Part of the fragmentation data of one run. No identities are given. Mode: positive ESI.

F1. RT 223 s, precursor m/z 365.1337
msms = [(103.0667, 4), (167.0729, 3), (195.0904, 3), (197.0292, 3), (243.0901, 2), (249.1032, 3), (257.2010, 3), (258.1505, 3), (266.9405, 5), (331.1936, 2), (345.1132, 5), (345.2427, 3), (360.1817, 2), (365.1352, 100)]

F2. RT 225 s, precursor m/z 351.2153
msms = [(149.0638, 38), (179.1116, 35), (193.1599, 45), (203.0808, 46), (249.1128, 36), (251.1499, 32), (286.0551, 50), (291.0784, 34), (303.2432, 35), (332.1144, 33), (333.2043, 32), (349.1393, 40), (349.1712, 63), (349.1927, 100)]

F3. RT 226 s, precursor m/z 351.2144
msms = [(95.0375, 19), (141.0970, 13), (149.1220, 13), (180.0674, 19), (211.1416, 15), (250.0971, 15), (251.1436, 31), (257.1279, 13), (267.0372, 20), (319.1124, 19), (333.0980, 15), (333.1805, 19), (349.1624, 32), (349.2047, 100)]

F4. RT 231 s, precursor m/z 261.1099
msms = [(183.1396, 100), (189.1586, 75), (224.9939, 81), (231.0954, 52), (245.1965, 42), (257.0878, 98)]

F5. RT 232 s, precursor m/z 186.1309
msms = [(115.8770, 6), (125.0954, 17), (127.0969, 17), (135.1148, 5), (144.9605, 14), (163.1115, 73), (164.1237, 20), (181.0524, 6), (181.1208, 26), (186.1286, 100)]

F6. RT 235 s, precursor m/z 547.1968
msms = [(141.0953, 5), (177.0463, 4), (225.1564, 3), (227.1696, 3), (233.0793, 20), (234.0872, 8), (248.1558, 4), (301.1087, 3), (306.1207, 3), (309.1390, 5), (337.0364, 6), (337.1047, 100), (338.1122, 19), (339.1048, 3)]

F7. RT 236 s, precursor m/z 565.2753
msms = [(145.0452, 6), (221.0462, 5), (244.0470, 6), (251.1591, 11), (329.1249, 5), (332.1707, 5), (336.9917, 9), (337.0404, 9), (337.1072, 100), (338.1065, 14), (365.0990, 5), (373.1185, 5), (544.2543, 5), (548.2816, 6)]

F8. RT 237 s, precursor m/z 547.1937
msms = [(149.9859, 7), (233.0768, 10), (255.0316, 9), (261.1039, 11), (270.0713, 6), (309.1699, 7), (332.0638, 7), (336.9919, 8), (337.0999, 100), (338.0634, 10), (338.1082, 19), (377.2318, 6), (512.3012, 8), (539.3054, 6)]

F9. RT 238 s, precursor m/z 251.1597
msms = [(144.0432, 82), (150.0540, 56), (175.1144, 65), (200.1868, 30), (206.1577, 18), (223.0414, 53), (233.1521, 70), (233.1898, 100), (234.1864, 64), (235.1346, 86), (249.1338, 39)]

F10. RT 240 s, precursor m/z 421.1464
msms = [(133.1030, 8), (149.0569, 9), (163.0723, 8), (187.1129, 10), (224.9955, 8), (304.0823, 9), (330.2072, 8), (334.2368, 8), (349.1533, 9), (373.9793, 8), (381.0133, 10), (403.2274, 8), (419.2533, 9), (421.1483, 100)]

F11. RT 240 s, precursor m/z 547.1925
msms = [(181.0512, 5), (211.1352, 3), (211.1790, 3), (227.1315, 3), (233.0779, 18), (252.1383, 3), (267.0479, 5), (337.0479, 9), (337.1018, 100), (338.1082, 13), (340.1248, 3), (390.1740, 5), (416.1821, 4), (487.2145, 3)]

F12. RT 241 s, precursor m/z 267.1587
msms = [(95.0444, 75), (99.0791, 11), (161.0937, 69), (163.0697, 48), (181.1299, 39), (249.2626, 42), (250.1293, 100), (251.1178, 42), (251.1605, 46)]

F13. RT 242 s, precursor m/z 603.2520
msms = [(121.0667, 2), (193.1162, 2), (197.0149, 2), (243.0961, 4), (261.0708, 4), (261.1104, 22), (262.1248, 4), (281.0558, 2), (365.0627, 6), (365.1348, 100), (365.2045, 3), (366.1347, 16), (367.1360, 7), (367.1982, 4)]

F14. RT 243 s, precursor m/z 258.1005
msms = [(105.0364, 49), (106.0324, 18), (137.1348, 10), (163.0734, 60), (164.0785, 100), (165.0938, 16), (167.1129, 12), (191.0137, 12), (197.0053, 13), (215.0183, 39), (239.0696, 10), (239.1320, 15), (240.1332, 14), (258.1022, 22)]

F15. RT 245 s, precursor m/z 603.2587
msms = [(198.0133, 5), (261.0235, 3), (261.1068, 22), (262.1109, 4), (295.0826, 3), (297.0666, 4), (315.2380, 3), (351.1805, 4), (365.1360, 100), (365.1956, 4), (366.0171, 3), (366.1377, 30), (367.1299, 4), (523.3611, 3)]

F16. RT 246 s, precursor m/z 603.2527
msms = [(119.0794, 4), (261.0789, 8), (261.1090, 46), (262.1005, 5), (262.1246, 6), (337.1047, 6), (364.9952, 6), (365.0659, 8), (365.1381, 100), (365.1992, 5), (366.0799, 10), (366.1359, 40), (366.2053, 5), (367.1514, 9)]

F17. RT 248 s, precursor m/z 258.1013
msms = [(105.0282, 31), (117.0892, 33), (163.0442, 29), (163.0804, 54), (164.0760, 54), (179.0025, 28), (189.0380, 23), (191.0618, 34), (197.0158, 100), (215.0203, 68), (239.1262, 24), (240.1321, 56), (240.2000, 45), (241.1962, 23)]

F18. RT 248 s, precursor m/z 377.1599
msms = [(104.9961, 19), (105.0346, 17), (123.1112, 20), (149.0502, 29), (162.1005, 17), (197.0028, 17), (215.0262, 26), (258.0926, 100), (265.2023, 19), (289.1324, 19), (295.0834, 47), (300.1163, 17), (375.2119, 22), (377.1548, 22)]

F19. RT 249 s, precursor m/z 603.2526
msms = [(189.1350, 6), (243.1033, 6), (261.0520, 4), (261.1080, 47), (262.1172, 6), (273.2336, 4), (287.1306, 4), (334.2275, 5), (365.1353, 100), (365.1901, 4), (366.1427, 17), (435.0793, 4), (449.2172, 4), (584.2567, 4)]

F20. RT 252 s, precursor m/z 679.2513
msms = [(133.0892, 3), (295.1870, 2), (337.0125, 3), (337.1042, 43), (338.0629, 3), (338.1165, 9), (351.2114, 2), (363.1715, 2), (365.1344, 100), (366.1385, 16), (367.1240, 5), (369.1932, 5), (379.1929, 2), (677.3277, 3)]

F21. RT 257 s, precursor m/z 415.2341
msms = [(97.1049, 28), (105.0366, 17), (111.0754, 14), (125.0883, 19), (166.1002, 14), (173.0986, 18), (189.1228, 20), (227.1259, 20), (238.9945, 13), (269.1987, 14), (369.1836, 14), (379.2469, 24), (413.2830, 24), (415.2343, 100)]

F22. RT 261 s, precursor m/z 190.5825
msms = [(107.0447, 81), (134.0625, 45), (147.0777, 61), (148.0690, 42), (170.0590, 57), (171.1126, 51), (179.0686, 100), (189.0437, 51), (189.0676, 75)]

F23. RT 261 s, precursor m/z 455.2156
msms = [(79.0502, 81), (106.0303, 62), (107.0505, 78), (125.0201, 67), (165.0857, 73), (253.1388, 61), (283.1685, 100), (284.1616, 65), (327.1206, 61), (386.2269, 75), (413.1233, 81), (414.1700, 59), (452.2351, 61), (453.1734, 95)]

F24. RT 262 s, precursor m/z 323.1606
msms = [(107.0290, 8), (107.0518, 8), (123.1273, 8), (149.0947, 7), (150.0830, 8), (189.1220, 10), (199.0609, 9), (202.1158, 7), (207.0635, 7), (214.1654, 9), (231.0701, 7), (234.0820, 7), (305.2101, 5), (323.1578, 100)]

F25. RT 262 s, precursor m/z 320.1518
msms = [(107.0486, 100), (150.0386, 12), (170.0737, 16), (179.0723, 18), (185.1483, 12), (189.1184, 12), (218.0613, 19), (231.0567, 14), (250.1848, 18), (253.0619, 13), (267.0839, 23), (268.0829, 14), (283.1660, 51), (284.1659, 15)]

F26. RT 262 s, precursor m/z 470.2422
msms = [(99.0464, 16), (107.0511, 33), (169.0459, 30), (170.0868, 18), (193.0074, 20), (231.0581, 25), (261.1118, 100), (274.0872, 20), (283.1684, 24), (284.1727, 19), (352.2332, 16), (355.1017, 19), (357.1176, 25), (357.1395, 22)]

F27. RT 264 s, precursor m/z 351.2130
msms = [(93.0756, 50), (109.0763, 39), (163.0698, 45), (193.0540, 46), (193.0936, 40), (195.1476, 38), (197.1480, 38), (222.0223, 64), (250.2055, 36), (256.1714, 38), (269.1841, 43), (327.1210, 40), (349.2017, 100), (349.2634, 54)]

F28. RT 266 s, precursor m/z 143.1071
msms = [(101.0923, 15), (125.0933, 10), (129.0466, 13), (131.9696, 10), (143.1097, 100)]

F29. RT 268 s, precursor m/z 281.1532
msms = [(97.1057, 23), (107.0475, 69), (129.0891, 22), (163.1526, 21), (165.0509, 20), (165.1294, 21), (187.1098, 31), (189.1349, 21), (211.0756, 26), (218.9908, 21), (225.0875, 22), (263.1980, 29), (265.2477, 35), (281.1573, 100)]

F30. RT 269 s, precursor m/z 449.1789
msms = [(165.1131, 20), (174.1337, 18), (196.0647, 19), (242.0602, 26), (243.1543, 20), (271.0927, 21), (291.2143, 21), (333.0811, 38), (337.1049, 25), (430.1619, 19), (446.3396, 26), (447.2315, 18), (447.2774, 27), (449.1802, 100)]

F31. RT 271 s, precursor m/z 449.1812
msms = [(86.1007, 8), (132.1033, 5), (169.0732, 5), (174.1442, 6), (193.1110, 4), (215.0360, 6), (249.1351, 5), (257.0097, 6), (261.1141, 10), (276.1994, 7), (317.2157, 5), (333.0493, 5), (333.0941, 18), (449.1816, 100)]

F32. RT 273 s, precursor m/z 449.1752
msms = [(105.0586, 10), (161.1326, 11), (171.0998, 14), (233.1951, 10), (241.1128, 10), (259.1265, 12), (261.1125, 11), (262.1414, 13), (274.1630, 15), (311.0358, 10), (311.1847, 10), (447.2729, 16), (447.3018, 16), (449.1773, 100)]

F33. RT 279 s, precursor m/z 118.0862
msms = [(117.9321, 11), (118.0716, 33), (118.0872, 100), (118.2066, 12), (118.4288, 7), (118.5465, 16)]

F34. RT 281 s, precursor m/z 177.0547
msms = [(149.0224, 100), (149.1049, 14), (150.0288, 14), (167.0554, 3), (177.0511, 51)]

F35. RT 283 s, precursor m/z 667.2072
msms = [(95.0845, 5), (179.0052, 5), (227.1487, 5), (333.1479, 8), (335.2031, 9), (337.1041, 100), (337.2012, 5), (338.1006, 13), (339.1089, 6), (353.1023, 85), (354.1142, 11), (355.0660, 5), (549.2280, 7), (664.3396, 6)]

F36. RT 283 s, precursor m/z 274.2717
msms = [(115.0739, 62), (143.1085, 48), (149.0875, 77), (216.1126, 58), (229.9967, 100), (241.1570, 60), (257.2640, 53)]

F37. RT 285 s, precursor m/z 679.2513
msms = [(337.1060, 43), (338.1074, 14), (364.1346, 3), (365.1354, 100), (366.0849, 3), (366.1376, 29), (367.1266, 3), (367.1503, 3), (368.2637, 3), (372.1481, 2), (383.1588, 2), (437.2683, 3), (516.2015, 2), (593.9908, 3)]

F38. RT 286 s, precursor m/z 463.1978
msms = [(133.0989, 12), (163.0893, 14), (167.0885, 11), (169.0780, 56), (170.0817, 32), (173.0564, 11), (233.0746, 11), (291.2038, 14), (292.1595, 14), (292.1944, 11), (341.0834, 15), (414.0938, 11), (445.2425, 13), (463.1944, 100)]

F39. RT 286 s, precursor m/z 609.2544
msms = [(169.0571, 12), (263.1271, 12), (267.1530, 17), (291.0976, 12), (311.1761, 12), (337.0796, 15), (337.1121, 20), (338.1138, 14), (363.1565, 13), (365.1348, 100), (366.1396, 39), (545.1207, 14), (549.2435, 16), (607.2653, 13)]

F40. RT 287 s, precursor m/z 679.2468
msms = [(142.1247, 2), (207.0897, 2), (337.0114, 3), (337.1060, 39), (338.1090, 11), (347.7951, 7), (362.1225, 2), (365.1344, 100), (366.1406, 17), (367.1153, 3), (367.1360, 4), (367.1610, 3), (649.3546, 2), (677.3257, 4)]

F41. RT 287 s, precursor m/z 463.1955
msms = [(168.0345, 9), (172.1348, 8), (247.1150, 8), (290.0238, 7), (302.1743, 8), (347.1024, 11), (355.1439, 9), (432.2737, 30), (433.2758, 11), (446.2851, 8), (448.2838, 8), (461.2207, 21), (461.2827, 12), (463.1947, 100)]

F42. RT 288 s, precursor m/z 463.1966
msms = [(97.0676, 7), (111.0811, 8), (177.1354, 8), (178.1339, 7), (196.1064, 7), (210.1804, 7), (247.0835, 6), (266.1211, 7), (290.2119, 9), (347.1066, 11), (389.1292, 7), (428.2579, 6), (432.2721, 11), (463.1928, 100)]

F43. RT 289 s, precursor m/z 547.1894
msms = [(93.0724, 5), (170.1261, 5), (233.0779, 15), (245.1228, 5), (294.1505, 5), (335.2187, 8), (337.1060, 100), (338.1031, 22), (339.1214, 6), (359.2047, 5), (365.0699, 5), (413.2841, 5), (500.2902, 4), (545.3383, 7)]

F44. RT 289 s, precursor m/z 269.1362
msms = [(81.0688, 32), (97.0684, 58), (99.0703, 42), (103.0755, 11), (149.0568, 44), (155.0475, 100), (184.0602, 34), (201.0692, 52), (205.2287, 34), (211.1148, 53), (212.0952, 42), (231.0443, 27), (263.0706, 35), (267.2487, 46)]

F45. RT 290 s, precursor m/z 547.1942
msms = [(83.0611, 8), (133.0628, 6), (157.1086, 6), (221.0661, 7), (233.0768, 38), (263.0734, 7), (301.0392, 9), (336.2349, 6), (337.0180, 9), (337.1066, 100), (338.1060, 42), (339.0999, 7), (544.3392, 10), (545.2402, 7)]

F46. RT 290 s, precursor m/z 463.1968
msms = [(107.0870, 17), (132.0950, 15), (163.0850, 15), (179.0009, 21), (237.1448, 12), (261.1077, 15), (302.2092, 16), (323.1946, 12), (341.1429, 12), (398.2802, 12), (426.2655, 13), (447.3855, 12), (461.3100, 22), (463.1931, 100)]

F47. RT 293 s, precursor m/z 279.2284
msms = [(91.0560, 16), (93.0614, 18), (95.0775, 27), (119.0643, 18), (121.1086, 17), (147.1045, 18), (153.1245, 20), (173.1265, 25), (177.1655, 16), (181.0984, 17), (243.2128, 36), (244.2065, 26), (261.2086, 36), (279.2247, 100)]

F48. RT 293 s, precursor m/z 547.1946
msms = [(146.1077, 4), (157.0972, 4), (169.0252, 3), (219.1045, 3), (233.0765, 20), (235.0687, 4), (290.0197, 3), (291.1190, 4), (298.2576, 4), (337.1053, 100), (337.1912, 6), (338.1125, 25), (351.2016, 4), (545.3291, 7)]

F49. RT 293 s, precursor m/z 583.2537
msms = [(111.0788, 13), (121.0937, 11), (149.0694, 11), (198.1132, 12), (215.0505, 12), (242.0798, 11), (249.1951, 12), (337.0180, 13), (337.1047, 100), (338.1020, 11), (349.1544, 11), (421.2314, 11), (581.2222, 12), (581.2969, 15)]

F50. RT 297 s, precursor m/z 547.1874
msms = [(231.1949, 4), (232.9787, 4), (233.0793, 16), (309.1895, 4), (337.0389, 15), (337.1029, 100), (338.0132, 4), (338.1091, 18), (339.2003, 6), (341.1912, 6), (538.7324, 4), (544.3951, 5), (545.2919, 5), (545.3180, 4)]

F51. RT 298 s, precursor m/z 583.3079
msms = [(193.0448, 52), (206.1217, 50), (243.1399, 59), (265.0212, 61), (267.1527, 100), (268.1186, 47), (275.1663, 82), (335.1763, 49), (337.1031, 66), (339.0732, 68), (399.0854, 54), (506.2697, 55), (549.3560, 62), (581.3262, 73)]

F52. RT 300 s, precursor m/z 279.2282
msms = [(99.0815, 91), (105.0405, 66), (105.0657, 79), (111.1172, 81), (113.0656, 81), (150.1042, 67), (164.1002, 76), (178.0776, 71), (203.0660, 84), (203.1807, 67), (243.1816, 70), (261.2227, 79), (263.2276, 67), (277.2149, 100)]

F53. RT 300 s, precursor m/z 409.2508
msms = [(153.1123, 17), (159.1249, 18), (163.0269, 15), (179.1546, 21), (205.1221, 13), (241.1339, 14), (257.0663, 16), (282.2260, 19), (374.2182, 17), (389.1049, 14), (391.2213, 13), (407.1701, 15), (407.2698, 15), (409.2539, 100)]

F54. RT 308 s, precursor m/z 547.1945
msms = [(164.0015, 5), (170.0459, 5), (225.0583, 5), (233.0833, 16), (234.0687, 4), (245.1543, 5), (269.1760, 5), (303.2399, 5), (335.2164, 19), (337.1034, 100), (338.0863, 9), (338.1147, 19), (476.3040, 5), (545.3399, 9)]

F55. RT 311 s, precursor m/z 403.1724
msms = [(87.0537, 23), (120.0880, 29), (133.0836, 37), (135.0758, 32), (143.1072, 29), (163.0756, 86), (191.1459, 27), (204.1680, 34), (241.1265, 35), (255.1906, 25), (274.1635, 22), (275.1627, 23), (333.2798, 29), (403.1784, 100)]

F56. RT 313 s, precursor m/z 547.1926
msms = [(144.1147, 5), (207.1334, 11), (233.0805, 27), (267.1585, 8), (297.0411, 5), (297.0818, 5), (337.0328, 12), (337.0972, 100), (338.1035, 20), (343.1875, 5), (403.2489, 6), (431.2155, 5), (545.2439, 6), (545.3414, 12)]

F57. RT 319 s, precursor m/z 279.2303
msms = [(85.1016, 16), (95.0831, 18), (109.1040, 17), (119.0832, 22), (124.1173, 19), (139.0727, 18), (171.1322, 19), (176.1536, 23), (218.0833, 18), (232.1475, 16), (261.0323, 16), (263.2249, 16), (277.2171, 33), (279.2285, 100)]

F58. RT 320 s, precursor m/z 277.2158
msms = [(105.0358, 64), (123.0702, 83), (125.0871, 62), (127.0545, 84), (127.0658, 92), (147.1102, 76), (161.0992, 88), (173.1281, 87), (203.0209, 86), (208.0649, 75), (255.0368, 76), (259.1933, 100), (260.1823, 93), (260.2083, 84)]

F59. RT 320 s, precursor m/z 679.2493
msms = [(335.1783, 2), (335.2156, 7), (337.1033, 43), (338.0609, 3), (338.1070, 7), (363.1397, 3), (365.1350, 100), (366.1361, 17), (367.1344, 4)]

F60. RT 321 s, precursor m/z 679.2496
msms = [(221.0866, 2), (307.1514, 2), (335.2164, 6), (337.1032, 65), (338.1116, 9), (363.0734, 3), (363.1154, 6), (363.1638, 3), (365.1327, 100), (366.1422, 30), (367.1336, 4), (367.1595, 4), (367.1984, 4), (368.1339, 3)]

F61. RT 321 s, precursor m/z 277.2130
msms = [(105.0693, 21), (123.1191, 25), (163.1070, 17), (177.0622, 26), (177.1133, 20), (191.0702, 29), (197.0127, 29), (203.1167, 29), (216.9804, 22), (223.0658, 21), (233.0336, 20), (259.1898, 21), (261.2219, 31), (277.2091, 100)]

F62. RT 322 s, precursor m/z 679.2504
msms = [(211.1044, 2), (245.0466, 4), (335.2185, 8), (336.9951, 3), (337.1052, 45), (338.0908, 8), (339.1183, 2), (363.1369, 3), (365.1317, 100), (366.1397, 24), (367.1495, 3), (385.1689, 2), (425.2182, 2), (677.3806, 2)]

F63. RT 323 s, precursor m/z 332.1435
msms = [(95.0712, 5), (105.0261, 11), (129.8869, 5), (146.1071, 5), (149.0255, 5), (149.0584, 100), (150.0612, 7), (249.2167, 7), (263.0523, 6), (277.2107, 8), (278.2319, 4), (295.1890, 5), (312.2763, 6), (316.0820, 5)]

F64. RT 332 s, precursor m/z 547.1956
msms = [(233.0397, 7), (233.0733, 18), (234.0845, 6), (337.0164, 7), (337.1038, 100), (338.1108, 19), (339.0887, 4), (339.1189, 5), (357.2906, 5), (359.2187, 4), (406.2249, 4), (545.1830, 4), (545.3094, 18), (545.3531, 7)]

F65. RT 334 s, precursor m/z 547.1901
msms = [(184.0728, 100), (185.0774, 9), (233.0776, 17), (337.1057, 88), (338.1064, 17), (339.1141, 9), (374.1867, 6), (527.2938, 7), (530.3593, 6), (544.3281, 21), (544.3911, 6), (545.2584, 6), (545.3226, 17), (545.3777, 9)]

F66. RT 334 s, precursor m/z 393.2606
msms = [(123.0269, 6), (208.1230, 7), (225.0817, 6), (274.1080, 6), (283.1429, 8), (285.1934, 7), (311.2152, 8), (325.2997, 7), (329.2803, 6), (332.1764, 9), (349.2223, 6), (391.2473, 7), (391.3214, 13), (393.2626, 100)]

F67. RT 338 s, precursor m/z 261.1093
msms = [(146.1112, 8), (159.0774, 9), (181.1307, 10), (212.9668, 5), (216.1339, 7), (228.1652, 6), (242.2030, 4), (243.2030, 7), (245.1113, 9), (259.2524, 7), (261.1054, 100)]

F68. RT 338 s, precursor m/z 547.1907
msms = [(104.1051, 6), (184.0735, 33), (185.0814, 5), (186.0650, 7), (233.0245, 6), (233.0795, 19), (330.2119, 6), (337.0313, 8), (337.1049, 100), (338.0979, 17), (544.3332, 27), (545.1775, 8), (545.3063, 17), (545.3383, 23)]

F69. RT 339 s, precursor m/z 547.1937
msms = [(109.1013, 6), (123.0414, 5), (184.0724, 8), (233.0774, 17), (336.9774, 6), (337.0476, 14), (337.1028, 100), (338.0634, 7), (338.1048, 26), (544.1989, 5), (544.3369, 20), (545.1678, 16), (545.3203, 12), (545.3666, 7)]

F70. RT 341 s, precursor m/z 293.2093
msms = [(95.0832, 5), (109.0988, 4), (137.0760, 4), (137.1013, 5), (139.1075, 6), (187.0821, 4), (193.1107, 4), (199.0628, 4), (215.0418, 5), (264.1960, 4), (267.0458, 4), (275.1797, 4), (277.2104, 4), (293.2071, 100)]

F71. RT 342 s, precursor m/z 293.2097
msms = [(111.0884, 62), (133.1006, 58), (137.1246, 55), (149.1302, 77), (163.1378, 43), (179.1120, 79), (180.1012, 59), (191.1565, 67), (233.1514, 47), (253.1394, 61), (275.1860, 79), (275.2460, 54), (285.0523, 64), (291.2009, 100)]

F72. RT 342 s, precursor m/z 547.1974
msms = [(130.0840, 5), (163.0999, 5), (177.1143, 6), (184.0860, 4), (233.0769, 27), (337.0245, 5), (337.1056, 100), (338.0837, 10), (338.1075, 14), (343.2314, 4), (417.2604, 5), (461.2856, 4), (545.2989, 6), (545.3593, 15)]

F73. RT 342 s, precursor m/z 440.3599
msms = [(89.0637, 25), (180.9848, 26), (198.1466, 25), (221.1333, 24), (222.0156, 26), (229.2128, 53), (233.0797, 34), (242.1267, 40), (276.1744, 26), (284.1863, 23), (321.0987, 29), (369.2008, 30), (423.3310, 100), (424.3277, 31)]

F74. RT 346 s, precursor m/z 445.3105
msms = [(97.0611, 19), (121.0955, 17), (149.0625, 20), (151.1042, 19), (193.0403, 21), (201.1562, 17), (230.2160, 24), (233.0743, 17), (261.1015, 19), (298.2324, 23), (443.2456, 19), (443.3125, 31), (443.3647, 37), (445.3115, 100)]

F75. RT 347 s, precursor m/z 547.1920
msms = [(195.1469, 4), (195.1802, 5), (199.0620, 4), (208.0007, 4), (233.0754, 11), (234.0885, 4), (293.0716, 4), (337.0338, 6), (337.1039, 100), (338.1044, 46), (509.3561, 6), (544.3353, 5), (545.3207, 10), (545.3708, 8)]

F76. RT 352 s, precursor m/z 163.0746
msms = [(105.0312, 19), (163.0741, 100)]

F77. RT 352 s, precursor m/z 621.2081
msms = [(167.1070, 10), (233.1163, 11), (261.0645, 10), (269.9265, 13), (289.9110, 12), (307.1877, 11), (307.2165, 11), (319.2283, 13), (337.1001, 100), (338.1178, 15), (339.1271, 13), (340.1305, 12), (618.3333, 13), (619.2753, 12)]

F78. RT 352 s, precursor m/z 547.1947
msms = [(135.1261, 11), (173.0902, 9), (184.0694, 8), (233.0790, 16), (265.0681, 8), (295.2202, 6), (309.2230, 7), (337.1027, 100), (338.0976, 18), (359.2269, 6), (525.2203, 8), (544.3396, 8), (545.2961, 9), (545.3562, 19)]

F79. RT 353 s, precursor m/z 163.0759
msms = [(105.0276, 24), (163.0795, 100)]

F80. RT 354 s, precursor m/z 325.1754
msms = [(127.0774, 19), (137.1324, 17), (156.9886, 34), (177.1347, 14), (213.0535, 100), (213.0942, 14), (251.0246, 15), (254.0847, 19), (269.1100, 23), (270.1162, 15), (278.2491, 14), (290.2190, 19), (308.2227, 15), (325.1726, 64)]

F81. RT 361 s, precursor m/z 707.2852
msms = [(195.1459, 7), (243.0968, 9), (327.1725, 7), (337.1078, 6), (365.0541, 7), (365.1310, 100), (366.1411, 18), (367.0984, 6), (393.2278, 18), (393.2620, 22), (394.1862, 9), (394.2491, 8), (406.2422, 8), (411.2657, 7)]

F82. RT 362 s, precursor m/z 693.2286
msms = [(194.0803, 26), (235.1694, 24), (238.1317, 20), (264.1697, 28), (307.1493, 20), (336.9390, 20), (337.1010, 100), (338.1033, 38), (339.0992, 24), (379.0499, 23), (379.1078, 31), (380.1239, 39), (381.1283, 24), (424.2502, 22)]

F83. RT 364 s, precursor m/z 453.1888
msms = [(105.0339, 26), (142.0757, 12), (171.1130, 11), (247.2108, 11), (249.1904, 11), (292.1321, 12), (311.0427, 11), (413.2752, 11), (437.2859, 14), (437.3405, 12), (438.3217, 11), (450.2864, 12), (451.3317, 15), (453.1822, 100)]

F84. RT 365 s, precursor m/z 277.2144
msms = [(93.0129, 47), (93.0704, 89), (105.0743, 43), (107.0888, 49), (121.1012, 41), (151.1560, 35), (163.1129, 62), (175.1111, 46), (179.0934, 33), (179.1512, 100), (188.1065, 44), (197.0182, 43), (215.0175, 35), (261.1301, 33)]

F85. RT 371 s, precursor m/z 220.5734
msms = [(99.0832, 7), (105.0341, 43), (106.0375, 23), (109.0864, 7), (160.9905, 8), (163.0768, 100), (164.0648, 10), (181.0005, 5), (197.0037, 4), (200.9893, 7), (209.0677, 8), (215.0261, 10), (215.2146, 5)]

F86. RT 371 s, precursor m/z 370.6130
msms = [(95.0813, 10), (105.0357, 36), (106.0339, 11), (163.0759, 100), (164.0625, 17), (174.1380, 9), (253.0154, 11), (261.2052, 9), (263.2525, 10), (269.0396, 10), (351.3002, 8), (353.2380, 9), (353.2633, 9), (368.1407, 31)]

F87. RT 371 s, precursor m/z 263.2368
msms = [(81.0635, 6), (105.0695, 7), (109.0998, 8), (111.0787, 8), (122.0991, 9), (125.0971, 9), (147.1226, 7), (161.1342, 10), (166.1411, 6), (181.1579, 6), (245.2243, 21), (246.2220, 7), (247.2312, 6), (263.2336, 100)]

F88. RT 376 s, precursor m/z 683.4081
msms = [(133.0823, 44), (177.1144, 32), (221.1432, 21), (265.1612, 20), (291.2272, 17), (335.2607, 13), (337.0977, 21), (338.1106, 24), (365.1294, 40), (366.1354, 51), (680.8940, 20), (680.9297, 25), (681.4302, 22), (683.4053, 100)]

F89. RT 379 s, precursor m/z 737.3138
msms = [(121.0556, 8), (159.1048, 10), (169.0263, 9), (337.1024, 100), (338.1025, 29), (407.1948, 8), (423.1042, 9), (423.1976, 91), (424.1893, 24), (425.2086, 16), (452.1768, 11), (637.4548, 8), (675.3812, 10), (735.4670, 9)]

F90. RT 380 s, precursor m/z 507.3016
msms = [(133.0843, 100), (135.1010, 30), (149.0079, 30), (155.0999, 32), (177.1060, 98), (192.1497, 30), (199.1064, 35), (211.1343, 66), (233.0758, 68), (247.2054, 30), (412.2726, 30), (474.1683, 30), (504.7950, 51), (505.2994, 31)]

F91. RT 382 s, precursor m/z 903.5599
msms = [(165.1289, 10), (177.1100, 12), (194.1249, 9), (201.0891, 9), (241.2189, 11), (265.1309, 11), (271.0261, 8), (305.1711, 9), (352.2625, 9), (367.1115, 9), (415.0879, 8), (421.1554, 9), (484.2320, 9), (903.5702, 100)]

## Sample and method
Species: Homo sapiens
Instrument: maXis
Material: skin swab
Clinical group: deceased
Treatment: decomposition of donor body outdoors
Extract: 80% methanol
Method: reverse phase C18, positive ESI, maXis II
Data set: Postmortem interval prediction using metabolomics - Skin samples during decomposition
